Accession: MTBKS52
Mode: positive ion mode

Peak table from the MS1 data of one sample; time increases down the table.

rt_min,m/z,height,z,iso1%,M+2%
1.75,166.057,2.2e1,-,-,-
1.75,127.041,1.2e1,-,-,-
1.75,114.969,1.1e1,-,-,-
1.78,128.948,2.9e1,-,-,-
1.78,514.109,2.5e1,-,-,-
1.78,139.010,1.5e1,-,-,-
1.79,158.959,5.8e1,-,-,-
1.80,190.068,1.2e1,-,-,-
1.82,514.121,5.4e1,-,-,-
1.82,141.954,5.3e1,-,-,-
1.83,128.951,3.2e1,-,-,-
1.83,186.952,1.6e1,-,-,-
1.83,117.934,1.4e1,-,-,-
1.87,229.151,3.8e1,-,-,-
1.88,308.576,1.8e1,-,-,-
1.89,147.041,7.2e1,-,-,-
1.89,538.111,5.5e1,-,-,-
1.89,166.057,4.9e1,-,-,-
1.89,119.047,4.3e1,-,-,-
1.89,290.971,4.3e1,-,-,-
1.89,409.086,2.6e1,-,-,-
1.89,269.561,1.7e1,-,-,-
1.89,666.053,5.6e1,-,-,-
1.89,189.954,5.2e1,-,-,-
1.89,241.148,3.4e1,-,-,-
1.89,275.561,3.3e1,-,-,-
1.89,299.058,1.6e1,-,-,-
1.89,319.978,1.1e1,-,-,-
1.90,152.055,6.2e1,-,-,-
1.90,328.138,2.0e1,-,-,-
1.90,215.977,1.2e1,-,-,-
1.92,247.121,3.3e1,-,-,-
1.94,169.011,6.8e1,-,-,-
1.94,117.931,1.2e1,-,-,-
1.95,158.956,6.8e1,-,-,-
1.98,117.935,1.3e1,-,-,-
2.00,145.930,1.4e1,-,-,-
2.00,137.065,1.4e1,-,-,-
2.02,130.964,4.4e1,-,-,-
2.05,116.067,2.5e1,-,-,-
2.05,288.191,1.8e1,-,-,-
2.05,284.095,5.5e1,-,-,-
2.10,186.958,2.2e1,-,-,-
2.11,111.019,1.1e1,-,-,-
2.11,113.963,4.9e1,-,-,-
2.11,261.139,3.1e1,-,-,-
2.12,114.068,1.3e1,-,-,-
2.13,346.112,6.8e1,-,-,-
2.13,246.143,1.4e1,-,-,-
2.14,145.933,2.0e1,-,-,-
2.16,307.073,1.8e1,-,-,-
2.16,203.128,1.5e1,-,-,-
2.17,384.013,1.3e1,-,-,-
2.18,123.043,1.9e1,-,-,-
2.19,261.136,4.4e1,-,-,-
2.21,114.067,1.4e1,-,-,-
2.24,186.954,2.9e1,-,-,-
2.24,114.972,1.1e1,-,-,-
2.25,141.954,4.9e1,-,-,-
2.31,130.964,5.3e1,-,-,-
2.31,141.053,2.1e1,-,-,-
2.32,128.949,4.1e1,-,-,-
2.32,538.119,3.6e1,-,-,-
2.35,283.126,3.2e1,-,-,-
2.38,113.962,5.2e1,-,-,-
2.38,145.926,2.1e1,-,-,-
2.43,113.963,4.7e1,-,-,-
2.45,169.047,3.0e1,-,-,-
2.45,145.925,1.3e1,-,-,-
2.46,128.946,4.6e1,-,-,-
2.46,166.085,1.3e1,-,-,-
2.46,112.013,1.1e1,-,-,-
2.48,128.950,3.9e1,-,-,-
2.51,130.962,4.1e1,-,-,-
2.55,141.958,4.2e1,-,-,-
2.55,114.973,1.8e1,-,-,-
2.55,131.047,4.8e1,-,-,-
2.56,107.045,1.4e1,-,-,-
2.57,338.099,3.7e1,-,-,-
2.59,137.058,3.8e1,-,-,-
2.60,145.923,1.5e1,-,-,-
2.60,117.936,1.3e1,-,-,-
2.61,434.147,4.7e1,-,-,-
2.62,368.091,4.3e1,-,-,-
2.63,128.947,3.7e1,-,-,-
2.66,113.961,5.8e1,-,-,-
2.69,111.978,1.1e1,-,-,-
2.74,173.122,1.9e1,-,-,-
2.77,171.021,1.4e1,-,-,-
2.78,322.201,1.3e1,-,-,-
2.80,113.964,4.8e1,-,-,-
2.81,130.968,4.4e1,-,-,-
2.82,141.958,4.2e1,-,-,-
2.82,111.013,2.0e1,-,-,-
2.82,111.979,1.2e1,-,-,-
2.83,130.964,4.4e1,-,-,-
2.86,203.133,6.7e1,-,-,-
2.86,141.960,3.5e1,-,-,-
2.87,128.950,4.7e1,-,-,-
2.87,203.137,4.3e1,-,-,-
